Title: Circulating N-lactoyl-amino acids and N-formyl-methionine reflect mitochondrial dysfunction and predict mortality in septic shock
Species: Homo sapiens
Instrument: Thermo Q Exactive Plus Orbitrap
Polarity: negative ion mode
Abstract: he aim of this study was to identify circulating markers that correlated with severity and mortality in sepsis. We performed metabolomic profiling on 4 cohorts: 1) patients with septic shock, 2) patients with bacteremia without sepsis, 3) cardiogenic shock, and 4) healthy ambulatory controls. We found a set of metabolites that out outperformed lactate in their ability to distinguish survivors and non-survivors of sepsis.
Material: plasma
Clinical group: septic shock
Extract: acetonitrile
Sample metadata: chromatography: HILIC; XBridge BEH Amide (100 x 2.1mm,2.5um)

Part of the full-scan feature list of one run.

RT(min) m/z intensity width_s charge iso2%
2.66 197.032 1.8e5 8 - -
2.66 585.093 1.7e5 19 - -
2.66 162.023 1.5e5 12 - -
2.66 416.708 1.3e5 7 - -
2.66 345.019 1.1e5 17 - -
2.66 87.015 1.0e5 7 - -
2.66 86.998 9.3e4 15 - -
2.66 273.026 9.3e4 7 - -
2.66 197.063 9.2e4 8 - -
2.66 87.003 7.9e4 5 - -
2.66 135.971 6.3e4 26 - -
2.68 99.009 8.3e5 5 - -
2.68 173.009 6.7e5 18 - -
2.68 419.110 3.4e5 10 - -
2.68 143.035 2.6e5 14 - -
2.68 294.976 1.8e5 5 - -
2.68 582.238 1.4e5 11 - -
2.68 215.015 1.3e5 13 - -
2.68 201.103 1.2e5 10 - -
2.68 349.105 1.2e5 11 - -
2.68 604.222 1.1e5 12 - -
2.68 222.070 9.9e4 13 - -
2.68 155.035 8.6e4 13 - -
2.68 87.453 7.2e4 13 - -
2.68 86.568 6.9e4 10 - -
2.70 140.046 1.0e6 4 - -
2.70 493.104 8.8e5 11 1 -
2.70 210.044 7.2e5 11 - -
2.70 213.017 2.8e5 12 - -
2.70 250.109 2.7e5 11 - -
2.70 300.039 1.6e5 23 - -
2.70 265.075 1.1e5 34 - -
2.70 122.037 9.9e4 11 - -
2.70 579.084 8.6e4 15 - -
2.70 199.170 8.5e4 58 - -
2.70 469.044 6.9e4 7 - -
2.70 221.999 5.9e4 23 - -
2.72 117.051 3.9e5 6 - -
2.72 541.129 3.1e5 14 1 -
2.72 281.070 1.7e5 13 - -
2.72 197.022 1.4e5 11 - -
2.72 358.101 8.5e4 19 - -
2.72 261.008 8.0e4 8 - -
2.72 209.068 7.0e4 12 - -
2.72 198.010 5.8e4 15 - -
2.72 243.105 5.7e4 12 - -
2.72 430.019 5.5e4 11 - -
2.74 221.067 8.7e5 15 - -
2.74 142.999 5.3e5 19 - -
2.74 110.036 4.5e5 5 - -
2.74 563.110 4.0e5 18 1 -
2.74 114.020 3.1e5 21 - -
2.74 226.012 2.4e5 13 - -
2.74 355.091 2.3e5 19 - -
2.74 96.970 2.1e5 10 - -
2.74 208.986 1.9e5 15 - -
2.74 166.027 1.5e5 13 - -
2.74 265.057 7.7e4 20 - -
2.74 155.071 7.2e4 26 - -
2.74 86.970 7.1e4 7 - -
2.74 657.009 6.6e4 14 - -
2.74 854.502 6.5e4 14 - -
2.74 205.035 5.8e4 11 - -
2.76 553.114 4.3e5 11 1 -
2.76 126.031 3.2e5 25 - -
2.76 117.061 1.6e5 23 - -
2.76 136.892 1.3e5 41 - -
2.76 565.186 1.3e5 11 - -
2.76 498.072 1.2e5 12 - -
2.76 427.008 9.6e4 14 - -
2.76 268.961 8.3e4 13 - -
2.76 228.010 7.5e4 12 - -
2.76 349.242 7.4e4 13 - -
2.76 293.054 7.3e4 10 - -
2.76 117.067 6.1e4 22 - -
2.76 117.037 6.1e4 18 - -
2.76 117.749 5.7e4 17 - -
2.76 507.223 5.7e4 17 - -
2.76 283.962 5.2e4 18 - -
2.76 651.002 4.9e4 11 - -
2.78 143.108 9.7e5 12 - -
2.78 197.007 5.6e5 18 - -
2.78 165.092 4.1e5 23 - -
2.78 90.022 1.1e5 23 - -
2.78 358.053 8.6e4 20 - -
2.78 703.134 7.3e4 11 - -
2.78 90.047 6.5e4 14 - -
2.78 125.036 5.0e4 5 - -
2.78 279.233 4.9e4 29 - -
2.80 117.060 3.7e5 23 - -
2.80 649.117 3.4e5 13 - -
2.80 480.072 2.6e5 12 - -
2.80 257.078 2.1e5 13 - -
2.80 117.098 1.5e5 19 - -
2.80 258.992 1.4e5 8 - -
2.80 408.037 1.1e5 13 - -
2.80 636.121 6.1e4 10 - -
2.80 117.063 5.6e4 8 - -
2.80 803.066 5.5e4 7 - -
2.82 376.064 2.8e5 24 1 -
